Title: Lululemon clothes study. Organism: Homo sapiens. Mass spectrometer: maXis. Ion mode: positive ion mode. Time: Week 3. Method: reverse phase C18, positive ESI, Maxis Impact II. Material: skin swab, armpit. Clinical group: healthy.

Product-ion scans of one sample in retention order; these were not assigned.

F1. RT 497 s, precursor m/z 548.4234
173.1532: 100,
115.1121: 62,
233.1735: 57,
175.1328: 49,
117.0903: 48,
174.1557: 46,
231.1949: 38,
214.1529: 24,
349.2534: 24,
81.0310: 21,
101.0957: 21,
116.1163: 21,
371.2368: 20,
232.2057: 18

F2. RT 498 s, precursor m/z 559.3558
559.3624: 100,
115.1125: 60,
173.1532: 36,
117.0933: 33,
211.0264: 28,
234.1672: 25,
365.1489: 23,
245.0358: 21,
251.0356: 21,
116.1163: 20,
307.0804: 20,
209.0349: 19,
232.1936: 19,
193.0130: 18

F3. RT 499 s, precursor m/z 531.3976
117.0913: 100,
175.1331: 85,
115.1122: 61,
173.1540: 56,
233.1752: 28,
291.2155: 13,
118.0951: 12,
115.0754: 10,
101.0962: 8,
176.1372: 7,
99.0802: 7,
116.1161: 7,
174.1548: 6,
231.1944: 5

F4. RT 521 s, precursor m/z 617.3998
617.4011: 100,
115.1126: 39,
305.0908: 33,
173.1540: 28,
175.1334: 27,
233.0470: 25,
207.0185: 24,
231.1992: 24,
247.0397: 24,
349.2532: 24,
367.1444: 24,
93.9557: 23,
249.0472: 23,
307.1291: 23

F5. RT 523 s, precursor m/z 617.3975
117.0912: 100,
115.1126: 67,
173.1508: 56,
175.1345: 49,
617.4016: 44,
249.0612: 31,
231.1909: 26,
423.1906: 25,
614.4300: 24,
175.0291: 23,
262.1328: 20,
307.1025: 20,
101.1002: 19,
349.2585: 19

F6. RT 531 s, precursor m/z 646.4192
115.1116: 100,
173.1535: 66,
175.1330: 46,
617.8951: 34,
646.4179: 33,
233.1696: 31,
231.1942: 30,
425.1903: 27,
539.2983: 27,
99.0832: 26,
175.1567: 26,
116.0819: 24,
203.1711: 24,
207.0098: 24

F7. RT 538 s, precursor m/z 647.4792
173.1532: 100,
117.0913: 100,
115.1118: 78,
175.1330: 66,
233.1739: 42,
291.2151: 24,
115.0755: 17,
231.1916: 17,
349.2595: 16,
174.1551: 15,
407.2990: 14,
234.1752: 12,
173.1188: 11,
116.1155: 10

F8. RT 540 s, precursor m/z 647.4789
173.1535: 100,
117.0914: 85,
115.1118: 72,
175.1329: 60,
233.1745: 39,
291.2146: 16,
349.2598: 14,
231.1936: 14,
118.0946: 10,
101.0960: 10,
234.1778: 8,
115.0744: 8,
174.1567: 8,
407.3008: 7

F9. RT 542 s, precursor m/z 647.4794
173.1532: 100,
117.0911: 89,
175.1325: 64,
115.1113: 60,
233.1750: 33,
291.2148: 23,
115.0738: 19,
231.1966: 13,
99.0819: 11,
116.1157: 11,
309.2266: 11,
176.1374: 11,
118.0954: 10,
234.1799: 10

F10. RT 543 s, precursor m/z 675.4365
675.4453: 100,
175.1341: 64,
115.1109: 57,
173.1530: 53,
231.0580: 37,
175.0697: 34,
349.2382: 33,
207.0122: 29,
209.0274: 26,
118.0921: 25,
231.1932: 25,
233.1711: 25,
176.1385: 24,
292.2131: 24

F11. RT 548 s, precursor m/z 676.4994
117.0910: 100,
173.1531: 66,
175.1325: 53,
115.1119: 51,
233.1738: 36,
231.1954: 17,
101.0965: 14,
115.0755: 14,
349.2586: 13,
174.1551: 11,
291.2169: 10,
176.1364: 10,
159.1359: 10,
118.0948: 7

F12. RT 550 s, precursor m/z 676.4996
173.1527: 100,
117.0908: 90,
175.1321: 83,
115.1115: 75,
233.1727: 44,
291.2160: 30,
231.1956: 19,
234.1733: 16,
115.0750: 16,
101.0964: 15,
118.0957: 14,
523.3909: 11,
465.3376: 9,
99.0816: 9

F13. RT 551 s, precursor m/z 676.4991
173.1537: 100,
117.0913: 96,
233.1747: 49,
175.1338: 41,
115.1121: 41,
115.0752: 24,
101.0971: 19,
291.2152: 18,
231.1953: 18,
407.3046: 13,
176.1328: 11,
99.0805: 9,
234.1770: 9,
349.2567: 9

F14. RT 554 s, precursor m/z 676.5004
117.0908: 100,
173.1532: 79,
115.1116: 73,
175.1320: 57,
233.1750: 39,
291.2157: 23,
231.1948: 15,
101.0964: 13,
118.0939: 12,
115.0751: 10,
174.1552: 9,
292.2178: 8,
234.1772: 8,
176.1384: 8

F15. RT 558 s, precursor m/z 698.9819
698.9852: 100,
173.1543: 58,
115.1093: 27,
540.5567: 27,
503.3545: 24,
687.4860: 23,
697.4113: 22,
231.1930: 22,
487.3323: 21,
101.0954: 20,
431.2935: 19,
233.1715: 18,
697.0170: 18,
117.0925: 16

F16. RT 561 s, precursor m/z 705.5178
115.1116: 100,
173.1527: 92,
175.1328: 85,
117.0906: 84,
233.1732: 52,
291.2143: 25,
231.1956: 23,
115.0752: 20,
101.0966: 16,
349.2583: 15,
231.1542: 13,
465.3386: 12,
157.1211: 9,
135.1030: 8

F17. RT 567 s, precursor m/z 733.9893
173.1531: 100,
175.1326: 40,
115.1108: 26,
174.1554: 25,
117.0898: 23,
291.2164: 22,
233.1709: 20,
231.1957: 17,
733.9853: 13,
730.5606: 13,
116.1269: 12,
407.3028: 12,
118.0988: 12,
231.1566: 11

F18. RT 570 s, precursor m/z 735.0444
117.0910: 100,
173.1530: 93,
115.1112: 58,
175.1315: 48,
233.1735: 35,
291.2126: 19,
251.1899: 16,
116.1171: 14,
349.2603: 13,
174.1613: 12,
217.1769: 10,
176.1355: 9,
157.1246: 9,
234.1587: 8

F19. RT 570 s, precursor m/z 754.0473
173.1521: 100,
754.0503: 48,
117.0929: 46,
115.1112: 31,
601.4498: 20,
443.8403: 20,
717.5498: 20,
752.1080: 19,
289.2263: 19,
174.1572: 18,
81.0314: 18,
272.2009: 18,
463.3582: 18,
301.1967: 17

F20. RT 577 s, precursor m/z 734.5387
173.1535: 100,
115.1116: 64,
175.1326: 54,
117.0906: 53,
233.1745: 35,
101.0948: 17,
291.2157: 17,
231.1948: 14,
115.0754: 12,
174.1571: 10,
465.3343: 8,
407.2988: 8,
176.1351: 8,
483.3547: 7

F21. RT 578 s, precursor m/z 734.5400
173.1530: 100,
117.0914: 85,
175.1309: 59,
233.1738: 57,
115.1110: 50,
291.2155: 33,
115.0774: 19,
349.2532: 17,
231.1942: 17,
407.2986: 17,
101.0965: 16,
289.2363: 12,
174.1570: 12,
99.0815: 11

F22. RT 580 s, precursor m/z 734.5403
173.1525: 100,
117.0908: 61,
115.1126: 52,
175.1321: 51,
233.1730: 33,
115.0758: 29,
291.2169: 27,
231.1945: 24,
101.0960: 19,
174.1563: 16,
251.1834: 16,
407.2985: 16,
176.1379: 15,
234.1777: 15

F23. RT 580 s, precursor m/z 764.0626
117.0913: 100,
173.1527: 90,
115.1128: 76,
175.1314: 50,
233.1741: 49,
231.1960: 37,
349.2598: 30,
291.2166: 27,
407.3055: 20,
115.0764: 19,
174.1554: 19,
159.1416: 18,
176.1337: 16,
582.4285: 16

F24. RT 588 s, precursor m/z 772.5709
173.1528: 100,
115.1114: 46,
117.0916: 38,
233.1742: 32,
231.1932: 21,
175.1317: 20,
291.2145: 16,
101.0951: 14,
174.1553: 11,
407.3002: 9,
249.2038: 9,
115.0765: 8,
176.1378: 7,
234.1753: 7

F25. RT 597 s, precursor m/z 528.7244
117.0913: 100,
175.1326: 50,
349.2526: 42,
118.0922: 37,
233.1729: 32,
176.1330: 28,
524.7001: 26,
203.1594: 24,
234.1727: 24,
173.1571: 23,
291.2059: 22,
115.1075: 21,
135.1122: 21,
173.1145: 19

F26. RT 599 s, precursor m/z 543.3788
117.0900: 100,
173.1527: 75,
115.1119: 58,
175.1298: 56,
233.1718: 51,
251.1595: 48,
231.1935: 46,
81.0323: 43,
349.2608: 30,
203.1095: 29,
280.1837: 27,
185.1302: 25,
272.1973: 24,
463.2463: 24

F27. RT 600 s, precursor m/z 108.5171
97.0100: 100,
98.0145: 85,
100.0124: 57,
96.0089: 54,
106.0154: 49,
97.0283: 39,
100.0309: 39,
90.9494: 38,
98.9578: 36,
88.0015: 30,
89.9532: 30,
99.9472: 28,
86.9380: 26,
103.8895: 14
